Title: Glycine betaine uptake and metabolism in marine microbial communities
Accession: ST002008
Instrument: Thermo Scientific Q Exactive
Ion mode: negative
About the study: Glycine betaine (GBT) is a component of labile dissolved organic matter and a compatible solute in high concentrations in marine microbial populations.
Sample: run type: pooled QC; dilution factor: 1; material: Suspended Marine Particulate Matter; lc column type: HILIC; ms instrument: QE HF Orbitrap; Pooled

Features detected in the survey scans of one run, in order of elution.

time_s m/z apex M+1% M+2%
1146 119.024 1.6e5 - -
1146 257.921 1.2e5 - -
1146 110.043 1.0e5 - -
1147 173.104 1.3e5 - -
1147 222.915 1.1e5 - -
1148 165.019 1.1e5 - -
1150 72.008 1.4e5 - -
1151 280.906 1.4e5 - -
1151 128.034 7.9e4 - -
1152 61.017 6.0e5 - -
1152 227.817 2.2e5 - -
1155 213.073 1.7e5 - -
1155 161.046 1.0e5 - -
1156 60.957 2.5e5 - -
1158 256.911 1.9e5 - -
1158 265.910 1.4e5 - -
1158 90.009 2.1e5 - -
1160 61.027 3.2e5 - -
1161 60.980 3.1e5 - -
1161 134.981 9.6e4 - -
1163 138.019 1.1e5 - -
1163 133.984 9.2e4 - -
1164 123.901 1.1e5 - -
1166 213.073 1.6e5 - -
1168 61.036 3.6e5 - -
1168 117.018 2.1e5 - -
1169 134.981 1.3e5 - -
1169 249.921 1.0e5 - -
1170 119.024 2.1e5 - -
1170 105.935 1.7e5 - -
1170 61.998 1.6e5 - -
1170 135.944 1.5e5 - -
1170 322.919 1.4e5 - -
1171 277.918 1.2e5 - -
1172 140.965 3.5e5 - -
1172 238.949 2.8e5 - -
1172 190.974 1.4e5 - -
1172 304.921 1.3e5 - -
1172 257.922 1.2e5 - -
1174 118.040 4.5e5 - -
1174 157.011 1.1e5 - -
1174 100.003 1.1e5 - -
1175 90.009 3.4e5 - -
1175 248.922 2.0e5 - -
1175 171.138 1.3e5 - -
1175 206.952 1.1e5 - -
1176 130.040 5.3e5 - -
1176 159.067 5.2e5 - -
1176 108.019 3.9e5 - -
1176 93.008 2.2e5 - -
1176 160.051 2.1e5 - -
1176 133.040 1.8e5 - -
1176 201.078 1.5e5 - -
1176 146.035 1.5e5 - -
1176 173.082 1.4e5 - -
1177 148.051 8.9e5 - -
1177 145.051 8.2e5 - -
1177 92.024 8.2e5 - -
1177 122.035 7.9e5 - -
1177 107.024 7.6e5 - -
1177 163.062 7.3e5 - -
1177 82.029 7.0e5 - -
1177 82.040 6.6e5 - -
1177 134.035 6.4e5 - -
1177 95.024 6.0e5 - -
1177 150.066 5.3e5 - -
1177 124.051 5.3e5 - -
1177 81.045 4.8e5 - -
1177 171.067 4.6e5 - -
1177 157.051 4.5e5 - -
1177 99.019 3.9e5 - -
1177 125.035 3.8e5 - -
1177 162.066 3.6e5 - -
1177 138.066 3.5e5 - -
1177 111.019 3.5e5 - -
1177 121.040 3.4e5 - -
1177 202.073 2.6e5 - -
1177 84.008 2.1e5 - -
1177 116.024 2.1e5 - -
1177 144.056 2.1e5 - -
1177 146.071 1.9e5 - -
1177 123.019 1.8e5 - -
1177 198.078 1.7e5 - -
1177 135.055 1.6e5 - -
1177 96.056 1.4e5 - -
1178 61.003 7.5e5 - -
1178 60.979 5.4e5 - -
1180 162.959 1.5e5 - -
1182 172.976 2.8e5 - -
1182 188.954 1.0e5 - -
1183 256.947 9.6e4 - -
1184 165.019 1.3e5 - -
1185 141.000 1.2e5 - -
1187 132.983 3.6e5 - -
1187 227.813 2.0e5 - -
1187 304.921 1.4e5 - -
1188 72.008 2.0e5 - -
1190 105.935 8.3e4 - -
1191 216.089 2.0e5 - -
1191 101.023 1.5e5 - -
1191 123.901 1.5e5 - -
1191 214.080 1.5e5 - -
1192 120.056 8.6e5 - -
1192 66.009 8.6e5 - -
1192 82.029 8.2e5 - -
1192 131.035 8.1e5 - -
1192 107.024 8.0e5 - -
1192 121.051 7.7e5 - -
1192 105.045 7.2e5 - -
1192 108.019 6.4e5 - -
1192 95.024 6.2e5 - -
1192 110.035 6.1e5 - -
1192 175.062 6.0e5 - -
1192 86.024 5.8e5 - -
1192 124.051 5.6e5 - -
1192 171.067 5.3e5 - -
1192 186.078 5.0e5 - -
1192 123.055 4.7e5 - -
1192 189.078 4.5e5 - -
1192 125.035 4.2e5 - -
1192 133.051 4.2e5 - -
1192 111.055 4.1e5 - -
1192 137.035 4.1e5 - -
1192 94.003 3.4e5 - -
1192 177.077 3.4e5 - -
1192 160.051 3.3e5 - -
1192 161.046 3.2e5 - -
1192 96.008 3.0e5 - -
1192 173.046 2.9e5 - -
1192 172.062 2.9e5 - -
1192 166.061 2.7e5 - -
1192 150.030 2.7e5 - -
1192 146.035 2.7e5 - -
1192 187.062 2.3e5 - -
1192 119.024 2.3e5 - -
1192 113.035 2.1e5 - -
1192 198.078 1.7e5 - -
1192 123.019 1.7e5 - -
1192 185.082 1.5e5 - -
1194 280.906 1.5e5 - -
1194 72.992 1.4e5 - -
1196 256.911 2.3e5 - -
1196 245.914 9.7e4 - -
1197 134.981 1.3e5 - -
1198 118.040 4.0e5 - -
1198 93.008 3.2e5 - -
1198 202.073 1.8e5 - -
1198 184.062 1.4e5 - -
1199 80.011 1.5e5 - -
1200 171.138 1.3e5 - -
1201 61.008 1.6e5 - -
1202 100.984 4.0e5 - -
1203 66.009 2.5e5 - -
1203 213.073 1.7e5 - -
1203 248.922 1.6e5 - -
1203 100.003 9.0e4 - -
1205 65.997 2.7e5 - -
1205 164.046 1.5e5 - -
1205 100.039 1.2e5 - -
1205 139.050 1.1e5 - -
1205 96.056 1.1e5 - -
1206 110.043 1.0e5 - -
1207 160.051 1.7e5 - -
1207 173.046 1.6e5 - -
1207 173.083 1.5e5 - -
1207 135.055 1.3e5 - -
1207 89.023 1.0e5 - -
1208 116.024 1.2e5 - -
1208 146.035 1.0e5 - -
1209 61.027 3.0e5 - -
1210 105.935 1.3e5 - -
1210 165.019 1.1e5 - -
1211 112.998 1.7e5 - -
1212 339.904 1.6e5 - -
1212 61.017 8.6e5 - -
1212 174.974 7.9e4 - -
1213 133.059 1.1e5 - -
1213 85.028 1.0e5 - -
1214 249.970 1.5e5 - -
1214 133.984 1.1e5 - -
1215 60.870 6.8e5 - -
1215 322.919 1.2e5 - -
1215 141.000 1.1e5 - -
1215 127.050 8.4e4 - -
1216 222.915 1.2e5 - -
1216 256.947 8.9e4 - -
1216 228.932 7.0e4 - -
1218 90.009 1.8e5 - -
1218 152.046 1.7e5 - -
1218 146.035 1.7e5 - -
1219 129.091 1.3e5 - -
1219 72.992 1.2e5 - -
1220 69.008 1.9e5 - -
1220 94.004 1.4e5 - -
1220 198.078 1.3e5 - -
1220 187.062 1.3e5 - -
1220 96.056 9.8e4 - -
1221 198.956 1.4e5 - -
1221 123.901 1.3e5 - -
1222 66.009 4.0e5 - -
